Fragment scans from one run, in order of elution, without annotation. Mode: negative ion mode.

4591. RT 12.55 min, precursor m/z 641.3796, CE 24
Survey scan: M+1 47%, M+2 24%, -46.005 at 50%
61.987[34]
92.074[100]
146.964[37]
200.231[37]
296.073[45]
463.276[99]
464.275[41]
493.346[42]
505.320[71]
595.251[38]
595.371[66]

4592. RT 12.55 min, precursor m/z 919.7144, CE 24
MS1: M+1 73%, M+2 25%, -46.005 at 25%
92.073[51]
92.078[28]
99.077[24]
112.984[22]
115.919[33]
126.932[21]
158.975[22]
380.836[20]
564.603[20]
741.612[100]
742.611[62]

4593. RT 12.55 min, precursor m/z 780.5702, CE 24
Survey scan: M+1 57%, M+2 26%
61.987[100]
66.932[9]
84.058[8]
244.078[10]
388.019[8]
405.158[10]
490.975[9]
537.866[10]

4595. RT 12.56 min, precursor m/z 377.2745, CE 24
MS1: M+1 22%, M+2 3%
61.987[49]
87.070[36]
92.074[100]
117.047[35]
146.964[35]
217.899[42]
281.810[41]

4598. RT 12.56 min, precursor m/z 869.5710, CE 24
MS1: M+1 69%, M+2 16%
61.987[100]
92.074[21]
108.945[8]
158.174[8]
304.237[8]
345.211[10]
410.502[8]
679.626[10]
709.036[10]

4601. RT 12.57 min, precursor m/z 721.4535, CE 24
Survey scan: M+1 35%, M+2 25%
61.987[21]
83.024[100]
92.074[44]
109.857[17]
125.846[17]
418.995[19]

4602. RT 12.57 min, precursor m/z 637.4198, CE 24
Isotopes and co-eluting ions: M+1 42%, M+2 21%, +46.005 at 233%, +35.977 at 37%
61.987[23]
92.075[40]
111.877[21]
123.034[23]
238.937[27]
505.322[100]

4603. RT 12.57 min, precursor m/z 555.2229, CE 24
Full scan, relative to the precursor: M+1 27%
55.902[22]
61.965[26]
61.987[64]
84.069[27]
92.072[61]
146.965[29]
497.169[100]
528.560[30]

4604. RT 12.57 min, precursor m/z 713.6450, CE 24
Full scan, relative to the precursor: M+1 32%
61.987[100]
146.965[19]
338.660[15]
499.782[21]

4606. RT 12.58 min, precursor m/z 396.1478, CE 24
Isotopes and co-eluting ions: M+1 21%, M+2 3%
61.987[36]
71.930[6]
76.043[7]
79.018[7]
83.049[7]
85.083[6]
92.073[12]
162.917[6]
200.900[6]
311.169[100]
312.173[28]
339.202[9]
387.440[6]
396.148[8]

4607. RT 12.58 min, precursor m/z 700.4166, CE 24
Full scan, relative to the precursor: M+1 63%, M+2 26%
61.987[100]
70.000[4]
92.077[5]
113.014[4]
255.233[4]
279.875[5]
332.246[4]
392.056[5]
507.316[5]
647.266[6]

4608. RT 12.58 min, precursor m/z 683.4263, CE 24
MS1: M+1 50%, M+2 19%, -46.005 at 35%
82.038[12]
146.966[13]
269.246[15]
505.319[100]
506.323[28]
509.582[16]
630.955[16]
637.414[24]

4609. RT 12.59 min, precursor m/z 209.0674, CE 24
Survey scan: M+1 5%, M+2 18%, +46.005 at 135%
59.899[10]
61.987[55]
76.969[27]
89.924[15]
90.923[15]
91.920[14]
95.090[9]
95.991[9]
108.846[9]
117.946[15]
119.962[29]
127.000[11]
163.951[16]
164.895[14]
191.057[17]
207.011[29]
209.067[100]

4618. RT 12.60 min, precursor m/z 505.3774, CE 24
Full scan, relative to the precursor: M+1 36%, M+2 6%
59.013[100]
60.016[2]
61.987[1]
68.882[1]
71.975[1]
92.077[2]
109.981[1]
119.845[1]
192.062[1]
259.850[1]
315.195[1]
331.268[2]
364.308[1]
445.358[7]
446.356[3]
459.327[8]
460.334[3]

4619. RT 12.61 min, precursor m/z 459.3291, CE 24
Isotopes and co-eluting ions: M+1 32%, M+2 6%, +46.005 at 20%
51.037[5]
55.954[2]
60.035[2]
61.987[3]
119.836[2]
146.966[3]
257.243[2]
344.163[2]
459.329[100]

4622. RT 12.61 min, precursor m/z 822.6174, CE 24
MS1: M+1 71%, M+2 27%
61.987[100]
70.079[4]
92.075[4]
93.080[4]
178.798[4]
219.054[5]
266.076[5]
289.837[4]
321.252[4]
334.751[4]
628.529[4]

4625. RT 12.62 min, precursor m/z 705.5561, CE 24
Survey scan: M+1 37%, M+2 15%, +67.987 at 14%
51.932[29]
61.987[55]
68.890[39]
135.820[32]
158.073[28]
645.533[100]
646.534[76]

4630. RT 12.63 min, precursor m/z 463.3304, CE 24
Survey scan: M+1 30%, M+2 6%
59.013[100]
61.987[45]
92.077[7]
146.965[9]
197.802[9]
272.921[9]
311.171[13]

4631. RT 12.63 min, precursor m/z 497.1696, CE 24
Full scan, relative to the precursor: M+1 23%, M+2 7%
60.935[9]
61.987[22]
92.076[15]
121.945[11]
294.244[11]
318.705[12]
497.168[100]

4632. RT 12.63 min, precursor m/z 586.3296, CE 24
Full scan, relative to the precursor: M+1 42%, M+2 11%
61.987[100]
63.048[6]
63.052[7]
92.075[11]
146.966[9]
255.233[16]

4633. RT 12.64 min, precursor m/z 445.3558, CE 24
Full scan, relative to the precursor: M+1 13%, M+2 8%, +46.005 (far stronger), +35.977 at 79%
61.987[30]
92.076[86]
387.044[33]
445.355[100]

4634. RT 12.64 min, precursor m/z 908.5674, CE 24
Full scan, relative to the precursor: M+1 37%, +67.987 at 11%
92.072[37]
92.077[50]
121.879[21]
123.160[24]
127.001[100]
128.063[20]
130.033[22]
146.965[18]
518.729[20]
858.875[24]

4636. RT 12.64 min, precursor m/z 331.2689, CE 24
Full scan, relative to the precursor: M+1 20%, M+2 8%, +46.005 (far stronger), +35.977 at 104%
61.987[20]
73.952[17]
88.867[18]
92.076[17]
210.256[18]
216.103[20]
331.269[100]

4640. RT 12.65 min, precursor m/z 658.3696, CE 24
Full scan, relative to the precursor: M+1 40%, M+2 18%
52.898[5]
61.987[100]
76.935[6]
77.928[5]
92.073[12]
110.970[5]
533.957[6]
566.751[7]
573.015[8]
576.761[8]
649.483[6]

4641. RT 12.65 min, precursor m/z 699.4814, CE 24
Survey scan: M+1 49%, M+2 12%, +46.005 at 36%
61.987[100]
328.905[7]
505.320[15]
534.379[7]
551.816[7]
638.421[8]
646.822[7]
699.481[64]

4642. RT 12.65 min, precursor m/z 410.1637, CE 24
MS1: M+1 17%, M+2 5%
61.894[7]
61.987[20]
185.991[9]
245.274[8]
311.174[9]
325.186[100]
326.188[28]

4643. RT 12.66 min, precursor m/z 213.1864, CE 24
59.012[18]
61.987[42]
61.999[7]
92.075[11]
167.872[11]
168.988[18]
180.034[21]
197.993[15]
213.186[100]

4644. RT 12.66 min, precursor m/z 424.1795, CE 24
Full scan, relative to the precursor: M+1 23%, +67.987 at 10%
51.963[9]
61.987[30]
68.088[9]
92.072[24]
110.856[10]
132.905[10]
258.099[10]
339.200[100]
340.203[27]
364.876[12]

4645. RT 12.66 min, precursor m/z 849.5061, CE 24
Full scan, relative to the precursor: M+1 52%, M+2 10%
61.987[80]
65.079[15]
91.052[15]
92.076[24]
281.250[49]
303.234[100]
369.022[20]
405.344[18]
454.913[21]
589.586[21]
699.570[23]

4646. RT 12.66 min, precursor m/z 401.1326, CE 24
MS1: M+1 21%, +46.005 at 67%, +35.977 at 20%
61.943[12]
61.987[15]
78.053[17]
92.072[49]
98.005[15]
135.956[17]
221.987[15]
229.155[15]
269.035[100]
270.035[26]
301.914[17]
339.201[18]

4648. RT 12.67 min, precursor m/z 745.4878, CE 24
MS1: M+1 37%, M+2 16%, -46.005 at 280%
61.987[34]
85.962[22]
126.949[22]
391.135[24]
473.801[28]
695.195[30]
699.480[100]

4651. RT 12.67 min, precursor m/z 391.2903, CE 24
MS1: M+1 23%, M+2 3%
59.013[100]
60.016[2]
61.987[1]
68.919[1]
151.928[1]
331.270[1]

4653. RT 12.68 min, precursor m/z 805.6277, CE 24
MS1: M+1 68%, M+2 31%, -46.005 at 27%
61.987[11]
92.076[19]
151.849[12]
206.904[11]
255.235[16]
303.235[14]
504.691[13]
627.523[100]
628.522[39]
759.616[36]
760.619[26]

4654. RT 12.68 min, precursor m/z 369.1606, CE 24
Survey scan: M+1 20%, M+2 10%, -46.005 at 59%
61.987[84]
92.072[59]
92.077[52]
166.819[29]
188.950[29]
311.170[100]

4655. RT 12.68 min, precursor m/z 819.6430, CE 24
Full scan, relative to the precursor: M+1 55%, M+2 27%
61.987[29]
79.884[13]
93.046[14]
115.101[15]
185.113[14]
255.234[23]
303.234[30]
411.794[19]
461.108[14]
506.311[19]
604.661[15]
627.524[100]
628.523[55]
629.513[15]
677.364[15]
759.615[33]

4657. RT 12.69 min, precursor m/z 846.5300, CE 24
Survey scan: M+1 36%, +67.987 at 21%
59.056[13]
61.987[92]
67.992[14]
68.971[15]
81.940[15]
83.024[46]
92.072[26]
92.077[39]
242.968[18]
281.249[48]
282.253[18]
303.183[16]
303.233[100]
304.236[19]
333.919[20]
515.692[18]

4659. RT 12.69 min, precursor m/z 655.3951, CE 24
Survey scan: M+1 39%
61.987[64]
264.843[62]
316.910[75]
321.252[73]
346.239[67]
378.960[79]
463.274[100]
483.752[71]
611.640[68]

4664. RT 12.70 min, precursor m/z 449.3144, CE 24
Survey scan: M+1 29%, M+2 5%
61.987[86]
85.963[75]
151.164[97]
352.412[100]

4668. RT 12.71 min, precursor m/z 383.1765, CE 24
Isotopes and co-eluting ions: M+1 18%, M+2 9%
59.013[100]
61.987[19]
92.075[10]
103.918[8]
127.026[10]
166.817[9]
172.194[8]
297.154[31]
323.155[32]
325.186[21]

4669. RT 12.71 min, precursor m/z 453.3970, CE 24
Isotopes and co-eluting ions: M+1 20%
57.933[7]
61.987[19]
69.033[9]
83.049[100]
92.073[12]
121.029[22]
127.039[11]
132.924[7]
145.825[7]
314.220[7]
318.026[8]
319.738[9]
339.394[8]
453.396[26]

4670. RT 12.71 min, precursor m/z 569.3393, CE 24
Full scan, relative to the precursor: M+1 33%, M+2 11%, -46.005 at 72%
121.028[51]
137.839[26]
391.236[100]
408.671[30]
523.334[28]

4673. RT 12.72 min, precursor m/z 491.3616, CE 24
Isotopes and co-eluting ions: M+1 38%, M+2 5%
61.987[35]
82.061[33]
86.052[39]
92.076[100]
128.917[37]
134.101[34]
205.183[43]
325.184[45]
339.200[51]
445.903[40]

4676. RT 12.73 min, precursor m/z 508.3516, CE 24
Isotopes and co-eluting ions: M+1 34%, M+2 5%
54.013[4]
59.013[76]
60.016[5]
61.987[100]
92.088[5]
146.966[8]
190.881[5]
200.049[5]
447.362[5]

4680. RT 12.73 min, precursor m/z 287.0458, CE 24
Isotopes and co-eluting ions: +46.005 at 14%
59.013[23]
61.987[28]
92.074[32]
154.946[100]
243.257[14]
285.272[25]

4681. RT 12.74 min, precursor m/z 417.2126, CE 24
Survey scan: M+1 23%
55.004[22]
61.987[46]
69.081[26]
184.117[30]
218.179[29]
417.212[100]

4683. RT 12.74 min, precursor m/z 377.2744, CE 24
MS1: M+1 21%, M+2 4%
53.472[39]
57.423[36]
63.644[41]
67.483[45]
92.072[89]
92.077[100]
98.751[48]
161.372[52]
170.402[52]
222.831[50]

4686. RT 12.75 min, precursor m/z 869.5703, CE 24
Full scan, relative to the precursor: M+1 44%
61.987[100]
89.023[4]
92.071[7]
92.077[9]
200.140[4]
281.250[13]
282.251[5]
303.234[14]
304.238[13]
331.264[4]
793.557[5]

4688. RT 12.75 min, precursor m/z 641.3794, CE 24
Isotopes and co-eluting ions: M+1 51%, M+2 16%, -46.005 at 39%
53.037[25]
61.987[36]
92.072[57]
92.078[67]
128.861[29]
400.111[42]
463.273[100]
498.658[36]
505.321[98]
595.374[45]

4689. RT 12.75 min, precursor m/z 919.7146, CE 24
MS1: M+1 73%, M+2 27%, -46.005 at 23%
92.076[46]
112.984[100]
115.919[44]
125.968[23]
158.975[47]
213.034[27]
285.724[23]
331.849[21]
532.685[23]
632.958[23]
676.432[24]
741.611[96]
742.613[69]
874.702[27]

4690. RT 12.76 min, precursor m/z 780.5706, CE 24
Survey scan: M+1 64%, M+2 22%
61.987[100]
83.024[9]
92.075[25]
104.007[9]
380.849[10]
389.771[9]
400.772[11]
433.828[12]
517.997[12]
569.918[12]

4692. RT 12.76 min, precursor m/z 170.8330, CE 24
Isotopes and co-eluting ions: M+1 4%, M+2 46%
50.987[3]
59.013[15]
61.987[13]
62.078[3]
71.049[3]
89.023[9]
125.891[11]
127.112[8]
130.087[3]
134.865[4]
153.855[3]
168.836[34]
168.988[5]
170.833[100]

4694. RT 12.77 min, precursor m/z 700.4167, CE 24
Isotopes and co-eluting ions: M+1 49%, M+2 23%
61.987[100]
92.074[7]
143.861[5]
170.797[5]
416.910[5]
422.675[6]
507.317[6]

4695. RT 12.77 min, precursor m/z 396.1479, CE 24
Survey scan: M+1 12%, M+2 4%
61.987[33]
92.072[9]
92.077[10]
133.123[6]
240.764[6]
311.170[100]
312.173[15]
339.203[15]
396.147[7]

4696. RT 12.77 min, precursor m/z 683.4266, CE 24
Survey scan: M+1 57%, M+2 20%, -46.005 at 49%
64.969[12]
92.071[14]
92.076[28]
106.880[13]
112.907[11]
216.751[14]
505.321[100]
506.323[45]
516.427[13]
637.412[14]

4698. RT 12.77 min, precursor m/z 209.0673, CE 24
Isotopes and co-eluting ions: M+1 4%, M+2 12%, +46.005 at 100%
59.013[16]
61.987[44]
76.969[36]
83.001[14]
107.925[29]
119.962[64]
127.000[17]
159.156[15]
191.056[48]
207.012[58]
209.066[100]

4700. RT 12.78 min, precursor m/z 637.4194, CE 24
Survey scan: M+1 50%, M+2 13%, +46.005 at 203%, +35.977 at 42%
92.072[28]
213.935[26]
505.323[100]
506.325[56]
586.544[30]

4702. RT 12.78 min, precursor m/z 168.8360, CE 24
57.033[6]
59.012[17]
59.077[4]
61.987[51]
68.994[7]
83.024[73]
101.949[5]
109.040[8]
114.841[5]
132.867[6]
134.864[9]
168.836[100]

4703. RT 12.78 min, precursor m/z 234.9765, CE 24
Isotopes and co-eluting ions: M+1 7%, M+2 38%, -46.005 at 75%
59.013[100]
160.892[4]
191.984[8]
202.941[4]
207.952[6]
228.016[3]
233.156[5]

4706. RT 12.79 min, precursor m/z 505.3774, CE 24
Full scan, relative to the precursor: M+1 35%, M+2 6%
59.013[100]
60.016[2]
61.987[1]
92.074[3]
153.821[1]
174.180[1]
395.751[1]
445.353[7]
446.358[2]
459.327[8]
460.333[3]

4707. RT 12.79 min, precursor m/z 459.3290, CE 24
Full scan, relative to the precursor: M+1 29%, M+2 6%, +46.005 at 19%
51.037[4]
61.987[3]
145.994[2]
459.328[100]

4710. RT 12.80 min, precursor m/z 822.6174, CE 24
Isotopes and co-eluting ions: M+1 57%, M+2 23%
61.987[100]
92.074[11]
122.080[4]
303.233[10]
338.023[4]
485.256[4]
537.642[4]

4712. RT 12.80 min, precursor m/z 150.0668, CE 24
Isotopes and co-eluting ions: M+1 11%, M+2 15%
61.987[85]
63.991[49]
65.013[100]
65.997[64]
83.024[95]
92.024[42]
106.919[26]
108.019[31]
120.009[27]
132.054[36]
136.015[44]
150.066[56]

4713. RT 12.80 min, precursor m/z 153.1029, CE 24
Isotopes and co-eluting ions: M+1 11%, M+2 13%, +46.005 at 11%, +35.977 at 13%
59.012[93]
61.987[28]
64.072[27]
65.997[37]
81.045[100]
83.024[76]
95.060[75]
102.910[36]
106.919[35]
136.016[44]
153.103[36]

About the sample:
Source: Homo sapiens
MS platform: Thermo Q Exactive Orbitrap
Study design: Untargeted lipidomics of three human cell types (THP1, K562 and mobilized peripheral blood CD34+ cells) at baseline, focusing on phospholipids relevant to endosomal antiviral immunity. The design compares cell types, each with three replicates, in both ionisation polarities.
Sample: strain: mobilized peripheral blood CD34+ cells; material: cultured cells; chromatography: Reversed phase; ACQUITY UPLC HSS T3 (150 x 2.1mm,1.8um); group: mPB-CD34+
Study: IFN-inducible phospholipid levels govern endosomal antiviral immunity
